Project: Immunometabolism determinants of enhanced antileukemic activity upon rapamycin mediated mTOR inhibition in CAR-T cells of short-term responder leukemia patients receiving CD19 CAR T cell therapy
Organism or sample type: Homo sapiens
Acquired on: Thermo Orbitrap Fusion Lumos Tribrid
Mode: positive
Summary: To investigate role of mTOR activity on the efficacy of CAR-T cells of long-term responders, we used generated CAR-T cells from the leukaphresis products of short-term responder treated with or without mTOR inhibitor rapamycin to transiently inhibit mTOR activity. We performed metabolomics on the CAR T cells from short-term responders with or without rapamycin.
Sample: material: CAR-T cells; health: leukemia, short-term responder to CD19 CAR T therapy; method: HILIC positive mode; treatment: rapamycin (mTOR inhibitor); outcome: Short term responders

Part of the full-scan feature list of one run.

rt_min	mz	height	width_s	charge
0.49	194.118	1.3e5	7	-
0.50	103.131	8.7e5	8	-
0.50	330.264	2.1e5	56	-
0.50	364.142	1.4e5	51	-
0.51	102.131	1.2e5	13	-
0.51	139.123	6.8e5	26	-
0.52	279.093	2.7e5	56	-
0.53	198.149	2.3e5	56	-
0.55	136.062	1.5e6	11	-
0.55	274.274	2.9e5	57	-
0.55	193.006	1.7e5	51	-
0.56	310.918	2.3e5	34	-
0.56	230.004	2.2e5	53	-
0.56	258.206	1.4e5	40	-
0.56	392.228	1.3e5	33	-
0.57	100.076	6.6e5	4	-
0.57	191.154	1.7e5	42	-
0.58	337.143	1.6e5	30	-
0.58	142.123	1.4e5	55	-
0.58	496.420	1.2e5	30	-
0.59	103.131	8.1e5	3	-
0.60	290.160	1.7e5	55	-
0.60	102.131	1.5e5	19	-
0.60	230.248	1.2e5	54	-
0.60	147.055	1.2e5	49	-
0.62	122.081	1.4e5	29	-
0.63	105.954	6.1e5	9	-
0.64	81.045	7.3e5	12	-
0.64	139.123	6.3e5	5	-
0.64	123.964	6.3e5	34	-
0.65	208.999	2.6e5	53	-
0.65	195.138	1.4e5	56	-
0.66	199.180	1.8e5	60	-
0.66	277.191	1.7e5	52	-
0.66	222.149	1.4e5	40	-
0.66	107.060	1.4e5	52	-
0.67	123.100	4.2e5	63	-
0.67	130.086	1.8e5	54	-
0.68	166.097	7.5e5	56	-
0.68	144.975	2.5e5	18	-
0.68	432.238	1.2e5	54	-
0.69	211.997	1.5e5	16	-
0.70	548.327	1.4e5	27	-
0.70	408.223	1.3e5	25	-
0.71	415.212	3.3e5	55	-
0.71	102.132	2.2e5	6	-
0.72	138.091	5.5e5	63	-
0.72	289.257	4.9e5	54	-
0.72	109.065	1.6e5	25	-
0.73	130.159	1.3e6	23	-
0.73	121.966	1.1e6	5	-
0.73	247.094	4.4e5	53	-
0.73	116.107	2.6e5	56	-
0.73	111.055	1.5e5	47	-
0.73	139.075	1.4e5	40	-
0.73	193.122	1.3e5	33	-
0.73	274.165	1.2e5	40	-
0.74	100.076	8.0e5	9	-
0.75	123.080	6.1e5	47	-
0.75	251.185	1.9e5	48	-
0.75	212.165	1.5e5	55	-
0.76	103.131	9.3e5	15	-
0.76	139.123	6.5e5	5	-
0.76	211.993	4.5e5	51	1
0.76	230.140	3.4e5	59	-
0.76	232.998	2.9e5	55	-
0.76	254.024	1.9e5	44	-
0.76	169.966	1.8e5	32	-
0.76	203.220	1.2e5	17	-
0.76	231.124	1.2e5	4	-
0.76	293.175	1.2e5	47	-
0.77	81.045	6.5e5	4	-
0.77	551.632	1.9e5	26	-
0.77	335.011	1.3e5	3	-
0.78	100.076	6.6e5	3	-
0.78	424.363	1.3e5	21	-
0.78	507.300	1.2e5	10	-
0.79	144.990	3.8e5	4	-
0.79	270.243	1.2e5	14	-
0.80	233.915	2.2e5	11	-
0.81	102.131	2.2e5	8	-
0.81	272.150	1.6e5	54	-
0.82	123.964	6.2e5	9	-
0.82	380.228	1.3e5	20	-
0.83	145.979	3.8e5	52	-
0.83	266.925	3.5e5	38	-
0.83	147.977	1.6e5	9	-
0.83	227.009	1.3e5	54	-
0.84	250.025	5.9e5	54	-
0.84	137.065	1.4e5	28	-
0.84	272.186	1.4e5	54	-
0.85	196.144	1.7e5	47	-
0.85	318.191	1.2e5	45	-
0.86	165.113	4.2e5	57	-
0.86	212.991	1.3e5	53	-
0.87	100.076	8.0e5	4	1
0.87	81.045	6.9e5	5	-
0.87	99.044	1.5e5	36	-
0.88	139.123	6.7e5	9	-
0.88	148.097	6.0e5	55	-
